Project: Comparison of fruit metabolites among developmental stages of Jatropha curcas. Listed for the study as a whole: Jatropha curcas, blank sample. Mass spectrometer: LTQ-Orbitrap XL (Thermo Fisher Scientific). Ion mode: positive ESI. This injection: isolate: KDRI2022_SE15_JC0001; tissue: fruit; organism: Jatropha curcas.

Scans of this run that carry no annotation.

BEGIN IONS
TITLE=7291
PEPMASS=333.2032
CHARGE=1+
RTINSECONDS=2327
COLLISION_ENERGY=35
221.141 22
222.235 4
235.152 100
236.195 16
251.134 40
252.222 5
297.292 3
313.379 4
314.146 6
315.223 29
316.176 7
END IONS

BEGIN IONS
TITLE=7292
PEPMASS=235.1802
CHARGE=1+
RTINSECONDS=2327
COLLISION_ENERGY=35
86.072 100
166.137 8
END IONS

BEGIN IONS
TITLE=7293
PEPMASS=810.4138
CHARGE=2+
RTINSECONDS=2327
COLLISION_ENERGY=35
665.786 6
666.548 9
680.169 45
680.977 11
722.449 5
723.112 11
736.851 100
788.532 13
801.882 26
802.514 25
1065.585 7
1066.531 5
1164.465 13
1165.461 15
1166.489 4
1221.471 5
1222.464 6
END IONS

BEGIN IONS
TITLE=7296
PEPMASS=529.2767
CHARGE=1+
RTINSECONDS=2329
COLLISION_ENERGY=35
365.204 100
366.225 21
END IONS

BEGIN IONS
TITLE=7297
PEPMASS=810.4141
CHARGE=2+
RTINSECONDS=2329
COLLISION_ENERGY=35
666.133 21
667.039 5
680.054 78
681.036 17
722.655 22
723.665 5
727.730 5
736.358 100
737.132 92
787.839 14
788.566 12
794.126 7
801.749 37
802.463 13
994.382 6
1065.441 13
1066.468 8
1164.486 29
1165.510 18
1166.496 7
1221.558 11
1222.536 9
END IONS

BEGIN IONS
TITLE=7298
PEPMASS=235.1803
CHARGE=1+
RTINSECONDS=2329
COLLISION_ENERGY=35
86.078 100
87.032 47
151.117 9
166.083 74
END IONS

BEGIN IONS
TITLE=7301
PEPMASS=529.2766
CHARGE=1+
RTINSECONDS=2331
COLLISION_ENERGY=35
365.273 100
366.334 17
END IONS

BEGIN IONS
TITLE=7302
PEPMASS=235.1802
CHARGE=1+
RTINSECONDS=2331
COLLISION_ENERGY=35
86.036 100
87.036 6
166.074 7
END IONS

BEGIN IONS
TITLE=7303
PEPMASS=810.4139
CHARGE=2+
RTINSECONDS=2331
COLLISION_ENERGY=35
665.910 8
666.559 15
679.789 21
680.500 53
681.554 4
722.728 15
723.559 4
736.688 100
737.462 35
788.448 19
793.506 9
801.806 28
802.514 46
995.402 4
1065.410 8
1066.485 7
1164.449 18
1165.437 22
1166.527 8
1221.438 7
1222.505 9
1223.503 4
END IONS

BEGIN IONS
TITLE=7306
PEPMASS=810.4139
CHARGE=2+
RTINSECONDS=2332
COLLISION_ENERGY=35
666.127 20
666.929 5
680.034 84
681.109 21
722.634 17
723.507 6
727.697 5
736.357 100
736.958 68
737.579 36
788.054 22
789.092 6
793.142 9
801.932 57
994.360 7
1065.413 13
1066.444 9
1164.486 36
1165.581 20
1166.517 7
1221.540 14
1222.495 7
END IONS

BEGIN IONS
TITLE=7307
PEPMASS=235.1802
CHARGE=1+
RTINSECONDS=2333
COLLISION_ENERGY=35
86.036 100
166.150 8
END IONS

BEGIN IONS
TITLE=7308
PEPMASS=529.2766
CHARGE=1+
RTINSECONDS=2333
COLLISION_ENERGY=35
365.254 100
END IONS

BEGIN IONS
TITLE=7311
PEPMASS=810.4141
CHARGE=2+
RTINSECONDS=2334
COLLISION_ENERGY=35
665.866 7
666.524 8
679.823 28
680.476 29
681.492 3
722.359 8
723.036 6
727.784 4
736.577 100
737.465 12
738.114 4
788.070 15
793.211 7
801.786 14
994.390 4
1065.445 9
1066.497 5
1164.483 20
1165.460 9
1166.490 5
1221.458 8
1222.564 6
END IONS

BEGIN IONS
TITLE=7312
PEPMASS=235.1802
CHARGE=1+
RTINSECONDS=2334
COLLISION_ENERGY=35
86.037 100
87.064 6
166.088 9
END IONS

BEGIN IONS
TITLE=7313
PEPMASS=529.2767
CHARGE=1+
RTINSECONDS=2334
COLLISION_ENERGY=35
365.253 100
366.210 19
END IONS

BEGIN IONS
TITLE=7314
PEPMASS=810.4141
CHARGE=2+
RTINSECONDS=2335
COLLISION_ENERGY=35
666.233 18
680.198 68
681.053 14
722.767 14
723.420 5
736.397 52
737.096 100
787.832 5
788.587 19
793.128 4
794.094 8
801.803 32
802.483 46
994.380 4
995.399 6
1065.447 9
1066.472 7
1164.482 19
1165.511 20
1166.545 6
1221.479 9
1222.491 10
END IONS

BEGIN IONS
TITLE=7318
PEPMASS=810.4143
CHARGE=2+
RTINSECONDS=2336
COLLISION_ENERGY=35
665.911 7
666.605 6
679.878 31
680.541 26
681.520 4
722.421 9
723.271 7
736.537 100
737.541 25
788.110 15
789.074 4
793.387 4
794.118 4
801.434 6
802.047 24
994.333 4
1065.380 7
1066.504 4
1164.493 20
1165.552 12
1221.438 7
1222.521 6
END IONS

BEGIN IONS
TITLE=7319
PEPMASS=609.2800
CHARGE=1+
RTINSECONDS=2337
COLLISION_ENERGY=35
195.043 19
196.055 6
236.153 7
237.257 3
337.285 4
365.293 10
366.237 13
368.246 8
369.258 10
397.228 65
398.216 98
435.330 3
436.217 10
437.210 13
448.209 77
449.254 100
577.257 7
578.234 37
592.239 4
593.319 3
END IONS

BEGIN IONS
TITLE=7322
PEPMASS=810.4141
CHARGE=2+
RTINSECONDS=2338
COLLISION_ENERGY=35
666.120 12
666.911 3
679.800 27
680.605 35
722.570 12
728.036 3
736.600 100
737.582 23
788.134 15
789.161 4
793.625 4
801.888 28
802.611 7
994.400 3
1065.435 9
1066.474 4
1164.478 17
1165.469 12
1166.508 5
1221.464 8
1222.529 4
END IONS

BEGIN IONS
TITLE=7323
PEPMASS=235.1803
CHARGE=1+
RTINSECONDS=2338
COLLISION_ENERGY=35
86.050 100
87.061 6
166.056 8
END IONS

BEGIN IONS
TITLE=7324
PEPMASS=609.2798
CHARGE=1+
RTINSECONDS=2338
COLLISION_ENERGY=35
174.152 3
195.085 15
196.097 6
236.181 8
237.184 3
337.268 3
365.319 8
366.279 11
368.226 7
369.167 8
397.222 59
398.205 100
435.434 4
436.188 10
437.168 12
448.225 65
449.259 94
577.480 10
578.301 32
592.332 3
593.240 3
END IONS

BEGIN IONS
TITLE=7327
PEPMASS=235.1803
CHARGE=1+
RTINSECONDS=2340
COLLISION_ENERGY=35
86.061 100
87.040 5
166.114 8
END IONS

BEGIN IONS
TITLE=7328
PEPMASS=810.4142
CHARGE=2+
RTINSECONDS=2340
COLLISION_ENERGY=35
456.137 4
665.802 11
666.608 12
679.815 42
680.590 53
722.570 16
723.517 4
736.372 100
737.135 96
788.107 26
789.003 5
793.574 7
801.430 8
802.154 42
994.366 7
1065.420 12
1066.487 7
1164.467 31
1165.551 19
1166.546 5
1221.562 12
1222.506 8
END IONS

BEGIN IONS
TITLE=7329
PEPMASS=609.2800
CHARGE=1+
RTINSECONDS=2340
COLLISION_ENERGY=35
174.187 3
195.088 15
196.106 6
236.120 6
237.175 3
365.299 6
366.224 13
368.269 8
369.235 8
397.300 51
398.255 91
436.228 8
437.262 12
448.212 64
449.205 100
577.362 5
578.293 37
592.271 4
593.209 4
END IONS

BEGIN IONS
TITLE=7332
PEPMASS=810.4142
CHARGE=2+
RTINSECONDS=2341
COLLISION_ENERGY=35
665.776 12
666.474 14
680.030 86
681.003 19
722.403 13
723.093 15
736.302 93
737.011 100
738.010 9
787.845 13
788.592 17
793.623 9
801.735 24
994.321 7
995.498 5
1065.454 15
1066.414 8
1164.408 34
1165.427 19
1166.538 9
1221.544 17
1222.601 8
END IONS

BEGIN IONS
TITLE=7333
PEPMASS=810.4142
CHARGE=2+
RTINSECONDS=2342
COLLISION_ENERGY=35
666.109 11
680.117 45
681.273 8
722.579 10
723.435 3
736.621 100
737.617 17
787.833 8
788.580 9
793.171 5
794.100 4
801.779 23
802.546 6
994.319 3
1065.461 7
1066.516 5
1164.408 16
1165.529 10
1166.461 4
1221.595 8
1222.564 4
END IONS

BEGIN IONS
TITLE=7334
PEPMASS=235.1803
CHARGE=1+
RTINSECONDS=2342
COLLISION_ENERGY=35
86.054 100
87.066 6
166.082 7
END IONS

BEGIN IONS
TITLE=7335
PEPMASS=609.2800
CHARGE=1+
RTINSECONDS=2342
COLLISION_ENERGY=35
195.079 17
196.119 6
236.199 7
237.239 3
365.236 10
366.254 12
368.255 7
369.236 10
380.226 3
397.367 75
398.249 86
435.338 3
436.229 8
437.232 12
448.201 71
449.272 100
577.257 7
578.250 35
592.644 4
593.393 3
END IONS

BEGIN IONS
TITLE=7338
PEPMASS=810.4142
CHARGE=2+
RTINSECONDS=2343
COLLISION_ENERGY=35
665.793 14
666.552 14
679.792 50
680.526 48
722.613 25
727.738 7
736.311 100
736.923 90
737.543 26
788.069 24
788.955 8
793.411 8
801.255 5
801.994 23
994.329 7
1065.448 16
1066.435 6
1164.453 36
1165.512 21
1166.575 7
1221.567 15
1222.544 11
END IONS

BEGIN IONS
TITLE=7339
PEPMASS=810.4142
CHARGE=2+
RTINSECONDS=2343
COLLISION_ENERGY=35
666.141 13
680.031 46
681.034 11
722.715 12
727.902 5
736.574 100
737.420 18
738.056 5
788.104 15
789.030 4
793.051 6
794.144 5
801.955 37
994.364 5
1065.490 7
1066.472 5
1164.462 19
1165.509 14
1166.504 3
1221.508 8
1222.563 6
END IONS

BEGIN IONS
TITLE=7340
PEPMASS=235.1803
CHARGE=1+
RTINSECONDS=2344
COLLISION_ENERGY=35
86.049 100
87.087 5
166.045 9
END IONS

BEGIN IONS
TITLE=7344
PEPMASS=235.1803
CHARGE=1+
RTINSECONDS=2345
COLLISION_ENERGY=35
86.074 100
87.080 5
166.065 7
END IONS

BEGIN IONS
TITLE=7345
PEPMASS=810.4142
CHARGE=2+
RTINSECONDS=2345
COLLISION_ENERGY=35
666.150 19
680.064 69
681.084 18
722.370 10
722.982 9
723.730 6
736.337 82
737.041 100
738.076 8
788.091 25
789.060 6
793.203 6
794.091 7
801.760 37
802.470 12
994.370 6
1065.518 13
1066.596 8
1164.430 27
1165.555 15
1221.483 11
1222.491 8
END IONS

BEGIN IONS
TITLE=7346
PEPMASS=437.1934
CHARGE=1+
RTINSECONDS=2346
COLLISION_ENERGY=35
243.195 4
259.256 4
303.137 100
304.150 5
377.328 4
407.265 10
419.223 4
END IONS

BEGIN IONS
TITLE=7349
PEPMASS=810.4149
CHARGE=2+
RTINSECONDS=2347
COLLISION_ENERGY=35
308.214 3
666.136 15
679.811 31
680.607 37
722.663 13
727.586 4
736.070 6
736.674 100
737.593 15
787.820 10
788.605 8
792.850 3
793.527 6
801.967 10
994.385 5
1065.494 10
1066.471 4
1164.437 20
1165.480 12
1166.460 4
1221.529 7
1222.478 6
END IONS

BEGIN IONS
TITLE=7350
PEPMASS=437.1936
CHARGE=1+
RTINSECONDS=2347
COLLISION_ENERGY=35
303.118 100
304.204 15
377.347 4
407.138 11
418.233 4
419.253 7
420.290 4
END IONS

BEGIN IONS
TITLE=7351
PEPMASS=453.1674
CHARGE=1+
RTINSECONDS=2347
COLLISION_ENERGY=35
195.225 23
216.255 10
239.201 11
252.052 23
253.161 16
283.146 9
311.347 75
341.002 23
357.246 16
381.450 10
403.374 17
406.496 10
407.223 25
411.305 15
416.228 9
417.510 12
425.378 11
428.991 27
433.004 31
434.033 57
435.039 100
436.306 41
END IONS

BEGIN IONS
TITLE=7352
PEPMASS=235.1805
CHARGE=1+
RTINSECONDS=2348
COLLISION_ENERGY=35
86.052 100
87.093 58
151.128 10
166.078 82
END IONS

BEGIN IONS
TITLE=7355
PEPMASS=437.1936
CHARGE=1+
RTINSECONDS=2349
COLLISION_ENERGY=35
303.205 100
304.157 13
377.418 4
407.302 7
419.152 9
END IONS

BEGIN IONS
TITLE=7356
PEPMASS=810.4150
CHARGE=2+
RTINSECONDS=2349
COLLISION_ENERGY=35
665.829 8
666.642 9
679.780 28
680.539 28
681.588 3
722.583 10
736.573 100
737.615 18
788.082 15
793.573 6
801.719 13
994.474 3
1065.504 10
1066.510 4
1164.468 22
1165.514 12
1221.488 8
1222.557 6
END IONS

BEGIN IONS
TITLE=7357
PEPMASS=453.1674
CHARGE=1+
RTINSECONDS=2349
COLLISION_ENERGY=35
195.186 11
239.228 15
251.191 12
311.249 62
312.300 13
316.782 11
339.917 17
340.916 9
372.163 10
397.028 9
407.400 20
408.354 12
409.339 8
411.670 19
415.243 8
416.317 12
421.259 28
433.153 94
434.113 50
435.115 100
436.154 30
445.484 8
END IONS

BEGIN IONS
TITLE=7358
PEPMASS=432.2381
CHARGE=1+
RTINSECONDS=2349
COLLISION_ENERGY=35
415.221 100
END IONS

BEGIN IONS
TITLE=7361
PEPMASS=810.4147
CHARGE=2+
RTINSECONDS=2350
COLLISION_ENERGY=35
665.846 5
666.491 8
679.890 30
680.517 25
681.584 4
722.356 7
723.118 7
727.783 4
736.586 100
737.572 16
788.120 13
789.039 4
793.626 4
801.733 12
994.413 5
1065.473 8
1066.471 4
1164.571 16
1165.544 10
1166.512 3
1221.487 7
1222.582 6
END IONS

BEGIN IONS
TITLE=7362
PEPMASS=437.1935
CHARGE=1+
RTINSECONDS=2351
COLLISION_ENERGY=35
259.167 4
303.165 100
304.291 11
407.286 10
418.310 5
419.232 6
END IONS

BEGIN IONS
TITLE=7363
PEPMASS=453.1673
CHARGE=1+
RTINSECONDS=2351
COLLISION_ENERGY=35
140.086 7
195.111 16
229.248 9
291.081 8
299.275 7
311.324 30
340.382 9
356.686 6
402.181 6
406.176 10
407.262 10
409.222 7
410.918 6
417.213 11
421.212 8
425.260 9
432.675 29
433.657 49
434.889 100
436.097 29
442.231 6
443.276 10
END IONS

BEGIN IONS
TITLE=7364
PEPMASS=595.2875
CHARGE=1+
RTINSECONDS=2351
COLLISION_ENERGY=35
243.161 3
261.231 3
317.352 7
335.320 100
559.241 6
577.144 21
END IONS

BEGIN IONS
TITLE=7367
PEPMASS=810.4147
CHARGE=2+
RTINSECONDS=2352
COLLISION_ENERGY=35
666.075 22
667.085 6
680.237 95
722.395 14
723.165 13
727.907 8
736.353 100
737.144 96
788.111 24
788.946 5
793.209 10
794.224 6
801.340 8
802.024 20
994.454 8
1065.469 16
1066.428 6
1164.516 32
1165.543 18
1166.499 6
1221.513 14
1222.502 9
END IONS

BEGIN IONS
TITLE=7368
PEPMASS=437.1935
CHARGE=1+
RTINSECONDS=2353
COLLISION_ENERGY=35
303.130 100
304.268 15
377.464 5
407.221 8
416.440 3
419.270 12
END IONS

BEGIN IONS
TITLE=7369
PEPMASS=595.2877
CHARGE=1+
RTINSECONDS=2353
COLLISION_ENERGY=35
243.238 4
317.217 4
335.233 100
559.109 7
577.018 22
END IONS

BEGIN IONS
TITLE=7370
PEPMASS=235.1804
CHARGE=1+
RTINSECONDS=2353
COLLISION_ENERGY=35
86.071 100
87.065 54
151.044 11
166.074 86
END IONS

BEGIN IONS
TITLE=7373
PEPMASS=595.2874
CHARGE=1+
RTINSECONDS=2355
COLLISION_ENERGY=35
243.254 3
261.104 3
317.245 5
335.272 100
559.129 7
576.985 20
END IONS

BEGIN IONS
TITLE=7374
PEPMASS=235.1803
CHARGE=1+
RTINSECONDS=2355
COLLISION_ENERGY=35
86.064 100
87.095 6
166.039 7
END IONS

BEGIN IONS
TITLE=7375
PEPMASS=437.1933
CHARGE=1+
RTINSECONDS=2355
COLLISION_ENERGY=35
303.095 100
304.214 4
407.283 10
419.114 8
END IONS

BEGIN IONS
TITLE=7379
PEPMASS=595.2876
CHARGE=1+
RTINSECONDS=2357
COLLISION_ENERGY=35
261.232 3
317.267 4
335.270 100
559.272 6
577.076 19
END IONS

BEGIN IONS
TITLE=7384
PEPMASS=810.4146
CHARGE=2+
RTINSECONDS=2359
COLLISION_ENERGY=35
666.062 14
679.884 31
680.550 27
681.468 3
722.632 13
723.718 3
727.949 4
736.555 100
737.493 21
787.822 9
788.426 7
789.213 4
793.610 6
801.784 17
994.363 4
1065.442 7
1066.437 5
1164.511 19
1165.552 9
1166.476 5
1221.518 8
1222.567 5
END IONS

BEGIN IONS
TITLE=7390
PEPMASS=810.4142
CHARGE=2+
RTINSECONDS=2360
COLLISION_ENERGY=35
666.105 18
667.038 5
679.827 43
680.468 43
681.373 5
722.305 10
723.134 12
727.751 7
736.315 84
737.079 100
788.044 23
789.153 7
793.596 9
801.357 5
801.978 19
994.378 5
1065.487 11
1066.457 7
1164.426 28
1165.531 18
1221.466 15
1222.567 9
END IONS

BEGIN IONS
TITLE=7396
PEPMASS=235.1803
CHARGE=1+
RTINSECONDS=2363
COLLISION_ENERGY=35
86.070 100
87.047 6
166.116 8
END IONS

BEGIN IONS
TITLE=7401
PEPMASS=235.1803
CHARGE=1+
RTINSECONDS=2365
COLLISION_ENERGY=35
86.085 100
166.127 8
END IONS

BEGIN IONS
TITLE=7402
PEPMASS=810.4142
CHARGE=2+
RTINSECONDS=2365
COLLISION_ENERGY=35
666.217 18
667.017 5
679.828 18
680.525 58
722.391 5
723.086 14
736.353 31
737.038 100
737.980 4
787.982 6
788.624 17
793.572 7
801.802 25
802.471 43
1065.420 8
1066.421 9
1067.460 4
1164.416 17
1165.468 24
1166.478 7
1221.452 5
1222.480 11
END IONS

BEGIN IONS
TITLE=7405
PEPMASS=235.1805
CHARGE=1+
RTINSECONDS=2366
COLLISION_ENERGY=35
86.053 100
87.073 6
166.111 8
END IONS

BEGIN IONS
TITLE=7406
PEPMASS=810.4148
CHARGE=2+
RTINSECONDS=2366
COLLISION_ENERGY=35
666.001 18
666.993 5
679.833 50
680.536 39
722.566 19
723.504 7
728.424 8
736.350 89
737.130 100
787.833 14
788.585 22
793.424 12
801.744 44
802.441 12
994.361 8
1065.467 11
1066.526 7
1164.436 31
1165.522 17
1166.517 7
1221.494 12
1222.586 9
END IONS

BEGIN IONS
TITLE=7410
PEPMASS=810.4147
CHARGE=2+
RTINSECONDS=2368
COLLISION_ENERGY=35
308.115 3
665.796 6
666.435 8
680.055 50
680.997 10
722.688 12
723.611 4
736.559 100
737.402 17
738.032 5
787.885 9
788.724 10
793.087 7
801.729 16
994.404 4
1065.435 8
1066.512 5
1164.462 18
1165.470 12
1166.547 3
1221.454 7
1222.575 6
END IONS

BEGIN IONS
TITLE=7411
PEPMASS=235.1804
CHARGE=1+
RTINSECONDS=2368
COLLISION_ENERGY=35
86.015 100
87.041 6
166.077 6
END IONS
